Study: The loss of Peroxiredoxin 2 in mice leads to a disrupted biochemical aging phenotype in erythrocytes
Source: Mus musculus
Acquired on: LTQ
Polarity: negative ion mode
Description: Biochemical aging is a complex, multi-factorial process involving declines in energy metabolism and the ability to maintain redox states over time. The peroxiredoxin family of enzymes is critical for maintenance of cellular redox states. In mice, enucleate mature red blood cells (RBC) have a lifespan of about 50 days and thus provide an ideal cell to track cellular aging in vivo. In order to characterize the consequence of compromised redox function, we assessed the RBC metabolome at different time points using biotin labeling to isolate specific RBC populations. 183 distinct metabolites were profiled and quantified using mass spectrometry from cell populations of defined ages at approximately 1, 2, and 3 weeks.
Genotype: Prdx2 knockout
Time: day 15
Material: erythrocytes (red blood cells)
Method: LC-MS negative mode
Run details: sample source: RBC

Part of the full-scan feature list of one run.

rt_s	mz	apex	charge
334	339.3	4.1e4	1
334	524.3	3.0e4	1
334	760.6	2.6e4	-
334	834.5	2.6e4	-
334	870.2	2.2e4	-
335	345.3	2.3e5	1
335	500.2	7.0e4	1
335	314.5	3.1e4	-
335	789.5	2.3e4	-
336	646.6	2.3e4	-
336	860.2	2.0e4	-
336	835.7	1.6e4	-
336	518.5	1.4e4	-
336	873.5	4.8e4	-
336	883.9	4.2e4	1
336	855.4	2.5e4	-
336	718.6	1.8e4	-
337	311.4	2.0e4	-
337	843.2	3.5e4	-
337	764.5	2.7e4	1
337	377.6	2.7e4	-
337	553.3	2.0e4	-
337	792.3	1.9e4	-
337	207.2	1.5e4	-
337	819.2	1.3e4	-
337	364.3	4.1e5	1
337	883.6	5.7e4	-
337	659.7	3.9e4	-
337	402.3	3.6e4	-
337	560.6	2.0e4	-
337	137.1	1.6e4	-
337	876.6	1.5e4	-
337	561.6	1.5e4	-
337	461.3	1.5e4	-
337	646.1	1.3e4	-
338	318.6	2.8e7	1
338	317.8	8.0e6	-
338	637.4	7.0e6	1
338	636.4	2.9e6	-
338	635.6	1.2e6	-
338	316.8	1.1e6	-
338	806.4	2.2e5	1
338	363.4	2.0e5	-
338	634.4	1.7e5	-
338	379.2	6.5e4	-
338	106.4	5.2e4	-
338	532.4	2.9e4	-
338	415.3	1.7e4	-
338	670.3	1.6e4	-
338	109.2	1.6e4	-
338	528.3	1.4e4	-
338	722.5	1.4e4	-
338	315.7	1.2e5	-
338	500.4	6.6e4	-
338	664.2	5.7e4	1
338	416.3	4.1e4	-
338	836.1	2.0e4	-
338	820.4	2.0e4	-
338	378.3	1.9e4	-
338	533.4	1.7e4	-
338	471.7	1.3e4	-
339	650.4	3.2e4	1
339	764.1	2.3e4	-
339	846.3	1.6e4	-
339	468.9	1.5e4	-
339	838.4	1.4e4	-
339	871.2	1.3e4	-
339	828.4	1.3e4	-
339	884.5	1.6e4	-
339	602.3	1.7e5	1
339	333.5	2.9e4	-
340	283.3	5.4e6	1
340	856.0	1.5e5	-
340	568.0	1.0e5	-
340	842.1	6.8e4	-
340	329.0	6.2e4	1
340	784.5	1.9e4	1
340	888.2	1.8e4	1
340	372.8	1.8e4	-
340	536.7	1.3e4	-
340	222.2	1.3e4	-
340	805.7	1.3e4	-
340	873.0	1.8e4	-
340	662.7	1.5e4	-
340	182.2	1.4e4	-
341	349.3	3.2e4	1
341	407.4	1.6e4	-
341	784.3	1.6e4	-
341	887.0	1.5e4	-
341	311.4	2.1e4	1
341	514.4	1.9e4	1
341	861.2	1.6e4	-
341	441.5	1.4e4	-
342	857.1	6.9e4	1
342	496.8	5.8e4	1
342	855.4	3.8e4	-
342	453.3	2.8e4	1
342	885.0	2.2e4	-
342	379.4	1.6e4	-
342	527.8	1.5e4	-
342	309.4	1.4e4	-
342	843.1	3.6e4	1
342	496.2	2.7e4	-
342	172.4	2.5e4	-
343	779.1	1.3e4	-
343	219.2	1.6e5	1
343	627.3	2.0e4	1
344	835.5	3.4e4	1
344	355.2	2.9e4	1
344	763.1	4.1e4	-
344	478.4	1.9e4	-
344	773.6	1.4e4	-
345	777.1	6.3e4	1
345	334.6	3.7e4	1
345	627.5	1.8e4	1
345	331.3	1.2e5	1
345	834.5	7.4e4	-
345	339.4	1.6e4	-
345	417.4	1.6e4	-
346	760.6	3.5e4	-
346	293.3	2.8e4	1
346	528.3	2.8e4	-
346	776.1	3.2e4	-
346	245.3	4.3e4	1
346	762.1	1.8e4	-
346	782.4	1.4e4	1
347	330.7	2.8e4	-
347	297.4	2.2e4	1
347	764.2	2.2e4	-
347	443.2	1.5e4	1
347	858.1	1.5e4	-
348	887.2	2.1e4	-
348	299.4	1.5e4	-
349	775.0	5.7e4	-
349	761.4	2.9e4	-
349	738.5	2.7e4	1
349	710.8	2.7e4	1
349	762.6	2.6e4	-
349	873.6	6.6e4	-
349	478.3	3.5e4	1
349	536.6	1.8e4	-
349	859.3	1.3e4	-
350	574.6	1.5e4	1
350	451.4	1.3e4	1
351	406.5	2.3e4	-
352	124.1	4.6e4	-
352	788.4	1.6e4	-
352	446.4	4.5e4	-
352	459.4	1.5e4	-
352	350.6	8.7e4	1
352	831.0	2.4e4	-
354	875.6	3.1e4	-
354	524.8	1.3e4	-
355	445.4	1.1e5	-
355	517.5	3.1e4	-
355	311.4	9.0e4	1
356	810.4	1.9e5	1
356	473.9	2.5e4	-
356	173.0	7.0e4	1
356	874.6	4.9e4	-
356	789.5	2.8e4	-
356	460.0	1.7e4	-
357	447.5	2.0e4	-
358	766.4	1.6e4	-
358	885.1	1.6e4	-
358	855.6	1.5e4	-
359	856.3	4.3e4	-
359	717.6	2.8e4	-
359	888.1	1.4e4	-
360	831.6	1.3e5	-
360	403.4	7.0e4	1
360	876.6	1.7e4	-
360	862.1	1.3e4	-
360	345.4	2.5e5	1
360	339.3	1.8e4	1
360	555.0	1.5e4	-
360	480.3	1.1e5	1
360	541.9	3.1e4	1
360	857.4	2.5e4	-
360	570.0	1.4e4	1
361	832.5	1.4e5	-
361	367.4	2.9e4	1
361	649.7	1.5e4	-
361	541.4	1.5e4	-
362	885.5	5.9e4	-
363	834.7	3.0e4	-
363	186.1	4.7e4	-
363	347.4	2.0e4	-
363	278.3	1.5e4	-
364	886.6	3.5e4	-
364	261.3	1.4e4	-
364	185.1	3.8e4	-
364	559.5	3.3e4	-
364	330.7	1.6e4	-
365	106.4	5.9e4	-
365	164.2	1.5e4	-
365	518.5	1.5e4	-
365	313.3	1.4e4	-
365	184.1	3.8e4	-
366	396.7	2.2e4	1
367	790.5	2.3e4	1
367	281.3	1.9e4	-
367	832.0	3.6e5	-
367	166.1	1.6e4	-
367	835.4	1.6e4	-
367	845.5	1.4e4	-
368	831.1	4.5e4	-
368	718.6	1.9e4	-
369	833.2	1.5e5	-
369	183.2	2.4e4	-
369	165.1	3.2e4	-
370	646.6	2.3e4	-
370	861.1	2.2e4	-
370	834.2	4.6e4	-
370	887.0	1.6e4	1
371	761.6	1.8e4	-
371	847.2	1.6e4	-
371	818.2	1.0e5	1
372	465.4	6.0e4	1
372	860.0	3.0e4	-
372	405.5	1.6e4	-
372	373.0	1.3e4	-
374	846.2	2.4e4	-
374	831.7	1.5e5	-
374	106.2	4.1e4	-
374	884.0	1.5e4	1
375	782.4	1.4e4	-
375	834.5	2.9e4	-
375	861.7	1.3e4	1
376	409.4	1.4e5	1
376	759.6	3.8e4	-
376	764.4	3.7e4	1
376	857.5	2.4e4	1
376	429.4	2.0e4	1
376	854.3	6.4e4	1
378	159.1	4.1e4	-
378	228.8	3.2e4	-
378	242.9	1.4e4	-
378	145.0	1.5e5	-
379	151.1	1.8e4	-
381	135.1	1.8e4	-
382	133.2	8.7e4	-
382	103.2	1.8e4	-
382	161.1	1.6e4	-
382	163.2	1.5e4	-
382	199.2	1.3e4	-
383	213.2	1.1e6	1
383	254.4	3.6e5	-
383	253.4	1.2e5	-
383	255.3	1.2e5	-
383	190.3	3.7e4	-
383	252.5	2.8e4	-
383	227.2	2.8e4	-
383	258.9	1.5e4	1
384	179.1	1.7e4	-
384	316.6	1.4e4	-
385	122.4	3.1e4	-
392	102.2	1.6e4	-
398	158.2	2.3e4	-
401	122.4	1.8e4	-
